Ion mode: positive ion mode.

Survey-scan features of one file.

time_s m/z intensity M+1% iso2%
894 525.518 1.9e1 - -
894 661.648 1.1e1 - -
894 496.474 4.3e1 - -
894 605.577 2.2e1 - -
894 561.517 1.8e1 - -
894 617.417 1.5e1 - -
894 143.068 1.4e1 - -
894 244.885 1.3e1 - -
895 480.442 3.6e1 - -
895 546.500 3.1e1 - -
895 492.457 2.9e1 - -
895 241.877 2.2e1 - -
895 563.518 1.8e1 - -
895 665.672 1.6e1 - -
895 527.526 1.5e1 - -
896 630.592 2.5e1 - -
896 142.989 2.4e1 - -
896 490.423 2.2e1 - -
896 581.586 2.1e1 - -
896 547.496 1.7e1 - -
896 507.263 5.7e1 - -
896 506.460 4.8e1 - -
896 541.208 2.1e1 - -
896 599.389 1.6e1 - -
897 534.498 4.3e1 - -
897 568.580 3.0e1 - -
897 648.636 2.7e1 - -
897 662.647 2.6e1 - -
897 100.959 1.8e1 - -
897 604.569 4.0e1 - -
897 568.564 3.8e1 - -
897 526.518 3.4e1 - -
897 549.501 2.0e1 - -
897 545.499 1.8e1 - -
897 313.897 1.5e1 - -
897 688.649 1.5e1 - -
898 536.515 5.1e1 - -
898 548.512 4.5e1 - -
898 606.578 3.8e1 64 -
898 644.604 2.5e1 - -
898 577.539 2.3e1 - -
898 565.546 1.8e1 - -
898 186.976 4.7e1 - -
898 482.464 4.3e1 - -
898 612.556 1.8e1 - -
898 485.288 1.2e1 - -
899 580.575 5.1e1 - -
899 498.490 3.2e1 - -
899 567.560 2.4e1 - -
899 658.614 2.1e1 - -
899 519.466 1.3e1 - -
899 716.673 1.2e1 - -
899 679.686 1.1e1 - -
899 592.574 4.6e1 - -
899 576.545 4.5e1 - -
899 659.608 1.3e1 - -
900 223.989 5.3e1 - -
900 506.466 4.5e1 - -
900 574.522 4.2e1 - -
900 484.477 3.1e1 - -
900 110.015 2.7e1 - -
900 600.538 2.4e1 - -
900 606.585 5.7e1 - -
900 538.527 5.0e1 - -
900 537.509 3.0e1 - -
900 465.259 1.1e1 - -
901 648.630 3.7e1 - -
901 284.912 3.5e1 - -
901 518.460 3.2e1 - -
901 650.663 2.4e1 - -
901 158.979 1.1e1 - -
901 546.488 4.5e1 - -
901 586.523 3.6e1 - -
901 115.961 3.1e1 - -
901 551.530 2.5e1 - -
901 158.958 1.4e1 - -
902 337.166 6.9e1 - -
902 580.567 5.1e1 - -
902 492.451 4.1e1 - -
902 512.502 3.7e1 - -
902 144.978 3.2e1 - -
902 495.460 2.1e1 - -
902 483.467 1.7e1 - -
902 830.512 1.6e1 - -
902 490.427 1.6e1 - -
902 632.594 4.5e1 - -
902 616.564 2.5e1 - -
902 605.567 1.8e1 - -
902 575.525 1.7e1 - -
902 313.905 1.5e1 - -
903 590.564 5.1e1 - -
903 145.950 4.1e1 - -
903 624.624 3.4e1 - -
903 413.284 3.4e1 - -
903 574.532 3.4e1 - -
903 114.015 2.7e1 - -
903 549.515 2.5e1 - -
903 241.883 2.4e1 - -
903 100.959 2.0e1 - -
903 652.674 1.8e1 - -
903 482.457 5.2e1 - -
903 618.584 4.9e1 50 -
903 512.514 3.7e1 - -
903 623.618 3.3e1 - -
903 553.539 2.6e1 - -
903 702.673 2.2e1 - -
904 588.547 4.1e1 - -
904 635.611 2.8e1 - -
904 642.588 2.6e1 - -
904 554.429 2.3e1 - -
904 454.435 2.2e1 - -
904 555.563 2.0e1 - -
904 737.470 2.0e1 - -
904 500.504 1.5e1 - -
904 167.988 1.4e1 - -
904 494.805 1.2e1 - -
904 608.601 4.4e1 - -
904 480.447 4.1e1 - -
904 518.470 3.7e1 50 -
904 603.387 2.7e1 - -
904 544.483 2.6e1 - -
904 442.435 1.3e1 - -
905 604.574 4.4e1 - -
905 662.643 3.1e1 - -
905 103.955 2.5e1 - -
905 678.670 2.5e1 - -
905 583.591 2.5e1 - -
905 507.467 2.1e1 - -
905 976.529 1.5e1 - -
905 185.979 1.3e1 - -
905 526.521 5.2e1 - -
905 564.539 4.9e1 - -
905 646.625 4.1e1 - -
905 532.483 4.1e1 - -
905 498.497 3.8e1 - -
905 537.518 3.1e1 - -
905 245.874 2.9e1 - -
905 617.577 2.5e1 - -
905 567.561 2.4e1 - -
905 117.960 2.4e1 - -
906 534.492 6.4e1 - -
906 524.515 6.1e1 - -
906 115.963 4.8e1 - -
906 142.989 4.3e1 - -
906 101.506 3.5e1 - -
906 595.582 3.0e1 - -
906 490.438 1.8e1 - -
906 440.423 1.2e1 - -
906 522.489 6.4e1 - -
906 610.608 4.2e1 - -
906 313.270 2.3e1 - -
906 730.514 2.2e1 - -
907 538.521 6.4e1 - -
907 520.478 5.4e1 - -
907 634.619 5.1e1 - -
907 385.197 2.2e1 - -
907 183.963 1.7e1 - -
907 185.991 1.2e1 - -
907 105.952 1.1e1 - -
907 493.463 1.1e1 - -
907 494.455 4.4e1 - -
907 165.988 4.3e1 - -
907 658.629 3.0e1 - -
907 575.531 2.1e1 - -
907 665.661 1.4e1 - -
907 706.673 1.1e1 - -
908 579.559 3.4e1 - -
908 589.527 2.0e1 - -
908 100.953 1.9e1 - -
908 566.554 6.4e1 - -
908 632.599 4.9e1 - -
908 145.954 4.7e1 - -
908 975.542 3.9e1 - -
908 660.616 3.6e1 - -
908 609.593 3.2e1 - -
908 621.606 2.3e1 - -
908 137.966 1.6e1 - -
909 223.985 6.0e1 - -
909 186.975 4.6e1 - -
909 525.507 2.8e1 - -
909 565.530 2.5e1 - -
909 581.568 2.5e1 - -
909 483.476 1.9e1 - -
909 492.444 3.5e1 - -
909 539.516 2.5e1 - -
909 114.011 2.2e1 - -
909 603.561 2.1e1 - -
909 542.576 2.0e1 - -
909 101.962 1.9e1 - -
909 677.665 1.8e1 - -
910 618.590 5.7e1 - -
910 494.463 5.2e1 - -
910 551.525 3.8e1 - -
910 138.982 3.7e1 - -
910 616.566 3.7e1 - -
910 688.661 3.0e1 - -
910 547.493 2.8e1 - -
910 526.529 6.0e1 - -
910 630.583 4.0e1 48 -
910 549.512 3.5e1 - -
910 101.008 3.5e1 - -
910 478.432 2.5e1 - -
910 591.549 2.2e1 - -
910 124.961 1.5e1 - -
911 620.601 5.2e1 - -
911 518.457 3.5e1 - -
911 539.543 3.1e1 - -
911 704.671 2.2e1 - -
911 569.569 1.8e1 - -
911 469.452 1.3e1 - -
911 585.528 1.2e1 - -
911 510.492 7.2e1 - -
911 540.534 4.8e1 - -
911 648.639 4.2e1 65 -
911 101.505 4.0e1 - -
911 138.975 3.4e1 - -
911 113.964 2.4e1 - -
911 167.984 1.7e1 - -
911 158.964 1.4e1 - -
912 624.620 4.4e1 - -
912 607.590 3.3e1 - -
912 493.449 1.7e1 - -
912 286.908 1.3e1 - -
912 125.969 1.2e1 - -
912 613.554 1.1e1 - -
912 580.574 5.6e1 - -
912 546.490 4.9e1 - -
912 582.580 4.6e1 - -
912 602.553 4.5e1 - -
912 644.599 3.9e1 55 -
912 623.617 2.5e1 - -
912 647.620 2.5e1 - -
912 502.426 1.3e1 - -
912 629.575 1.3e1 - -
913 594.588 6.6e1 - -
913 560.509 5.5e1 - -
913 523.500 3.8e1 - -
913 563.543 3.5e1 - -
913 504.444 2.6e1 - -
913 495.461 2.2e1 - -
913 101.969 2.0e1 - -
913 691.688 1.7e1 - -
913 485.505 1.3e1 - -
913 603.568 2.9e1 - -
913 146.975 2.7e1 - -
913 114.015 2.6e1 - -
913 703.679 1.6e1 - -
913 689.644 1.6e1 - -
913 728.681 1.4e1 - -
914 498.492 4.4e1 - -
914 565.543 3.6e1 - -
914 167.982 1.8e1 - -
914 606.593 6.0e1 - -
914 574.517 5.7e1 - -
914 568.563 5.5e1 - -
914 544.485 3.3e1 - -
914 674.649 3.2e1 - -
914 183.956 2.0e1 - -
914 256.908 1.9e1 - -
915 522.489 7.2e1 - -
915 100.010 6.8e1 - -
915 145.955 6.6e1 - -
915 369.289 5.6e1 - -
915 527.533 2.7e1 - -
915 613.527 1.4e1 - -
915 508.478 7.1e1 34 -
915 115.964 5.1e1 - -
915 676.652 4.4e1 - -
915 539.518 2.9e1 - -
916 548.512 7.4e1 - -
916 566.558 7.0e1 - -
916 496.481 6.2e1 - -
916 578.563 6.1e1 - -
916 632.593 5.7e1 - -
916 520.478 5.3e1 - -
916 830.509 4.5e1 - -
916 535.494 3.2e1 - -
916 651.642 2.4e1 - -
916 110.015 2.4e1 - -
916 101.961 1.7e1 - -
916 472.328 1.7e1 - -
916 512.507 5.5e1 - -
916 674.636 3.8e1 - -
916 607.595 3.3e1 - -
916 614.553 3.3e1 - -
916 581.570 3.1e1 - -
916 156.992 1.7e1 - -
917 829.491 7.5e1 - -
917 589.236 6.9e1 - -
917 427.298 5.1e1 - -
917 648.626 4.5e1 - -
917 546.499 4.5e1 - -
917 553.542 3.5e1 - -
917 504.454 2.6e1 - -
917 516.442 2.3e1 - -
917 663.665 2.1e1 - -
917 668.702 1.5e1 - -
917 646.616 5.4e1 - -
917 636.631 4.8e1 - -
917 616.571 4.4e1 - -
917 572.508 3.8e1 - -
917 138.974 3.3e1 - -
917 525.517 3.2e1 - -
917 541.547 2.8e1 - -
917 699.628 1.5e1 - -
918 660.619 3.7e1 - -
918 103.954 1.9e1 - -
918 471.316 5.9e1 - -
918 498.503 4.4e1 - -
918 605.572 3.8e1 - -
918 664.652 3.3e1 - -
918 544.480 3.3e1 - -
918 499.504 2.5e1 - -
918 584.593 2.3e1 - -
918 533.481 1.9e1 - -
918 449.351 1.3e1 - -
918 102.503 1.2e1 - -
919 606.584 6.1e1 - -
919 662.639 4.3e1 - -
919 146.977 3.3e1 - -
919 542.558 2.5e1 - -
919 703.687 1.4e1 - -
919 443.327 1.2e1 - -
919 101.068 6.1e1 - -
919 618.580 5.4e1 - -
919 484.482 4.5e1 - -
919 645.618 3.2e1 - -
919 511.495 3.1e1 - -
919 611.617 2.2e1 - -
919 137.962 1.9e1 - -
919 483.484 1.8e1 - -
919 689.654 1.5e1 - -
920 560.503 6.5e1 - -
920 144.981 6.1e1 - -
920 559.121 5.9e1 - -
920 648.636 4.8e1 - -
920 142.989 4.3e1 - -
920 829.504 4.1e1 - -
920 652.672 3.6e1 - -
920 628.576 3.4e1 - -
920 690.667 2.7e1 - -
920 100.960 2.6e1 - -
920 527.527 2.5e1 - -
920 570.490 2.3e1 - -
920 688.673 2.3e1 - -
920 117.958 2.1e1 - -
920 302.885 1.4e1 - -
920 458.465 1.2e1 - -
920 604.564 6.6e1 - -
920 186.978 5.7e1 - -
920 520.486 5.5e1 - -
920 223.984 5.5e1 - -
920 658.617 3.8e1 - -
920 600.539 3.2e1 - -
920 245.878 2.9e1 - -
920 597.605 2.8e1 - -
920 556.463 1.9e1 - -
920 710.636 1.1e1 - -
921 592.570 7.3e1 41 -
921 494.466 5.4e1 - -
921 649.637 3.5e1 - -
921 470.465 3.0e1 - -
921 702.678 2.6e1 - -
921 584.497 2.5e1 - -
921 495.458 2.3e1 - -
921 507.455 2.3e1 - -
921 545.485 1.7e1 - -
921 440.415 1.5e1 - -
921 508.473 6.4e1 - -
921 582.587 5.5e1 - -
921 589.545 2.9e1 - -
921 514.535 2.5e1 - -
921 478.426 2.3e1 - -
921 499.480 2.0e1 - -
921 286.908 1.3e1 - -
922 526.523 6.6e1 - -
922 553.557 4.2e1 - -
922 556.573 2.9e1 - -
922 828.540 2.0e1 - -
922 682.602 1.6e1 - -
922 734.720 1.1e1 - -
922 632.606 6.0e1 - -
922 243.882 5.0e1 - -
922 532.477 4.8e1 - -
922 586.528 4.4e1 - -
922 642.583 3.5e1 - -
922 547.496 3.2e1 - -
922 453.783 2.8e1 - -
922 464.421 2.0e1 - -
922 167.986 1.4e1 - -
923 636.628 6.1e1 - -
923 638.649 4.2e1 - -
923 631.587 2.5e1 - -
923 599.405 1.7e1 - -
923 582.573 6.0e1 - -
923 614.549 4.5e1 - -
923 143.068 2.8e1 - -
924 520.479 6.6e1 - -
924 539.526 4.5e1 - -
924 567.571 4.3e1 - -
